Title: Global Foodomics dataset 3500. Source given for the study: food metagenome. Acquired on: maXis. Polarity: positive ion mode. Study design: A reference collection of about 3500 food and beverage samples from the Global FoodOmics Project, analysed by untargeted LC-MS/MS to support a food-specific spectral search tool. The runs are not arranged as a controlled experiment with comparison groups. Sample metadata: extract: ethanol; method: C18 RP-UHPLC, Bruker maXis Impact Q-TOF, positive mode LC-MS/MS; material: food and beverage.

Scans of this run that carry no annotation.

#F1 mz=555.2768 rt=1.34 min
above 15% of base peak: 309.180, 310.190, 339.191, 357.200. below 15%: 127.042, 150.089, 164.107, 210.109, 216.125, 231.090, 263.179, 265.119, 307.155, 311.188, 321.179, 355.189, 501.244.

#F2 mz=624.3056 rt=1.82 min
above 15% of base peak: 622.029. below 15%: 455.987, 475.994, 477.988, 540.006, 558.016.

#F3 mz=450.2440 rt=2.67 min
above 15% of base peak: 138.057, 174.076, 207.113, 235.106, 237.122, 255.135, 256.139, 366.203. below 15%: 126.051, 129.102, 140.068, 156.065, 157.092, 166.052, 184.059, 191.119, 198.111, 208.118, 217.098, 219.112, 230.141, 238.123, 243.136, 265.119, 269.151, 273.142, 274.143, 283.128, 367.199, 378.200, 396.211.

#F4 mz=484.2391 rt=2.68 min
above 15% of base peak: 238.145, 286.164, 304.171. below 15%: 160.131, 212.128, 230.139, 287.169, 448.217.

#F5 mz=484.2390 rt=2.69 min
above 15% of base peak: 212.128, 238.141, 286.165, 287.165, 304.176. below 15%: 143.058, 160.133, 164.109, 230.139, 239.142, 286.121, 305.177, 448.212, 466.231.

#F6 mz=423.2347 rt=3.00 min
above 15% of base peak: 164.108, 196.132, 202.108, 212.126, 230.138, 339.191, 387.216. below 15%: 148.094, 160.099, 170.120, 173.091, 194.119, 198.089, 214.139, 231.142, 245.187, 248.144, 264.118, 274.131, 321.180, 340.193, 341.149, 351.194, 388.210, 389.170, 405.218.

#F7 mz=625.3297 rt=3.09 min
above 15% of base peak: 622.028, 623.031. below 15%: 393.971, 455.987, 475.994, 477.989, 540.006, 541.006, 558.015.

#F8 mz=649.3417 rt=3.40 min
above 15% of base peak: 86.098, 187.071, 204.099, 221.129, 230.139, 248.146, 249.122, 251.139, 261.124, 269.151, 279.134, 297.143, 315.155, 346.211, 362.205, 374.209, 392.219, 476.254, 477.238, 488.254, 489.238, 507.245, 560.274, 565.298, 577.297, 578.299, 595.310, 596.315. below 15%: 228.134, 233.131, 317.185, 364.223, 452.215, 506.263, 566.298, 579.294.

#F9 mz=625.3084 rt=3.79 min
above 15% of base peak: 622.028, 623.032. below 15%: 263.138, 393.970, 455.988, 475.994, 477.988, 540.006, 541.009, 558.016.

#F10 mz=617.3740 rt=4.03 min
above 15% of base peak: 116.071, 212.128, 229.153, 230.138, 248.148, 277.191, 305.186, 307.202, 325.212, 326.217, 335.196, 343.223, 353.208, 354.211, 371.217, 393.969, 418.269, 448.282, 466.293, 475.996, 477.990, 533.334, 540.006, 558.019, 563.346. below 15%: 196.133, 227.176, 308.204, 317.185, 331.956, 361.233, 413.978, 415.972, 449.288, 455.988, 484.303.

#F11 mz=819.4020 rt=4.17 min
above 15% of base peak: 494.224, 495.227, 819.406. below 15%: 155.082, 156.080, 200.236, 203.051, 212.101, 228.138, 256.130, 266.148, 313.163, 323.167, 326.188, 424.220, 476.215, 477.216, 496.230, 607.314.

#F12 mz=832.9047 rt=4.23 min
above 15% of base peak: 120.081, 262.119, 272.172, 359.205, 589.789, 590.288, 646.807, 779.399, 832.901. below 15%: 121.083, 217.099, 234.119, 360.213, 364.158, 372.192, 382.175, 390.202, 400.182, 401.194, 421.200, 441.215, 442.220, 458.245, 486.238, 496.261, 497.267, 581.272, 590.788, 653.298, 682.343, 720.362, 754.341, 780.392, 781.412, 823.892, 824.384.

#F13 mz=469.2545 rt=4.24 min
above 15% of base peak: 164.105, 194.117, 212.129, 230.138, 320.152, 385.215, 433.236. below 15%: 86.095, 100.076, 120.079, 128.107, 164.078, 165.111, 174.111, 182.114, 195.124, 196.131, 198.088, 231.143, 248.147, 262.144, 272.130, 307.205, 311.175, 321.153, 338.158, 359.193, 385.167, 386.219, 387.218, 415.222, 434.236, 451.243, 469.260.

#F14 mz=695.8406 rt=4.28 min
above 15% of base peak: 120.081, 121.084, 207.111, 255.144, 272.172, 339.204, 346.141, 349.206, 359.203, 447.199, 465.211, 487.261, 550.230. below 15%: 175.118, 183.149, 205.097, 211.143, 231.114, 259.105, 262.121, 318.141, 321.155, 328.126, 347.140, 349.152, 349.703, 475.195, 476.205, 493.208, 494.214, 523.270, 551.236, 600.340, 601.348, 607.251, 680.373.

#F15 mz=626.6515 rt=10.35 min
above 15% of base peak: 541.008, 623.032, 624.033. below 15%: 190.904, 289.944, 331.951, 393.971, 394.973, 414.987, 415.971, 456.994, 477.002, 477.990, 478.993, 540.011, 542.002, 559.018, 560.030, 622.036, 622.901, 623.894, 625.037.

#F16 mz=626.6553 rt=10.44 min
above 15% of base peak: 623.032, 624.034. below 15%: 190.901, 291.940, 292.922, 351.960, 394.965, 415.973, 455.985, 456.978, 476.993, 477.995, 478.994, 479.993, 540.002, 541.007, 542.013, 559.014, 560.025, 622.027, 625.036.

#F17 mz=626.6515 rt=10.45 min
above 15% of base peak: 623.030, 624.033. below 15%: 190.899, 245.938, 284.814, 331.952, 332.951, 393.969, 394.976, 414.972, 416.968, 455.990, 457.987, 475.997, 477.000, 477.996, 478.981, 540.005, 541.013, 542.010, 559.015, 622.029, 625.037.

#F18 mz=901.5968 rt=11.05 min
above 15% of base peak: 901.595. below 15%: 87.044, 157.124, 200.123, 533.327, 591.380, 649.423, 823.533, 899.620.

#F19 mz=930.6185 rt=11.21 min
above 15% of base peak: 930.618. below 15%: 87.046, 279.181, 475.282, 533.327, 591.375, 707.454, 765.490, 823.525, 881.572, 928.631.

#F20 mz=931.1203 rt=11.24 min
above 15% of base peak: 931.119. below 15%: 175.126, 591.369, 592.373, 649.409, 707.474, 928.641.

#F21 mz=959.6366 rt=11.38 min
above 15% of base peak: 959.635. below 15%: 157.123, 200.120, 649.406, 707.459, 823.545, 957.164, 957.662.

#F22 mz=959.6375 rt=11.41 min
above 15% of base peak: 959.639. below 15%: 87.044, 117.092, 157.122, 359.205, 417.244, 475.284, 649.416, 707.454, 765.494, 957.170.

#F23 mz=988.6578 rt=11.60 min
above 15% of base peak: 988.657. below 15%: 99.082, 765.507, 823.529, 986.684.

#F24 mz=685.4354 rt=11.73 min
above 15% of base peak: 685.434. below 15%: 685.317.

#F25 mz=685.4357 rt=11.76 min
above 15% of base peak: 685.436.

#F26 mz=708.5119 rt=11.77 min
above 15% of base peak: 495.267, 496.272, 551.328, 552.334, 607.391, 608.393, 663.455, 664.455. below 15%: 439.210, 497.267, 553.336, 609.398, 663.365, 665.463, 686.453, 705.493, 706.479, 708.511.

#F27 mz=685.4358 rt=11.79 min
above 15% of base peak: 685.435.

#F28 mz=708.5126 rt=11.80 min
above 15% of base peak: 495.266, 496.268, 551.328, 552.331, 607.392, 608.392, 663.450, 664.456. below 15%: 203.053, 439.202, 497.255, 553.336, 609.399, 665.462, 686.108, 708.521.

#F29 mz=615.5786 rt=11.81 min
above 15% of base peak: 615.580.

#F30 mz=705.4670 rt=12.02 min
above 15% of base peak: 705.463. below 15%: 417.242, 495.257, 551.322, 690.130, 690.460, 703.474.

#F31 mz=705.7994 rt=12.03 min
above 15% of base peak: 705.797. below 15%: 452.282, 510.326, 607.391, 663.451, 690.463, 690.793.
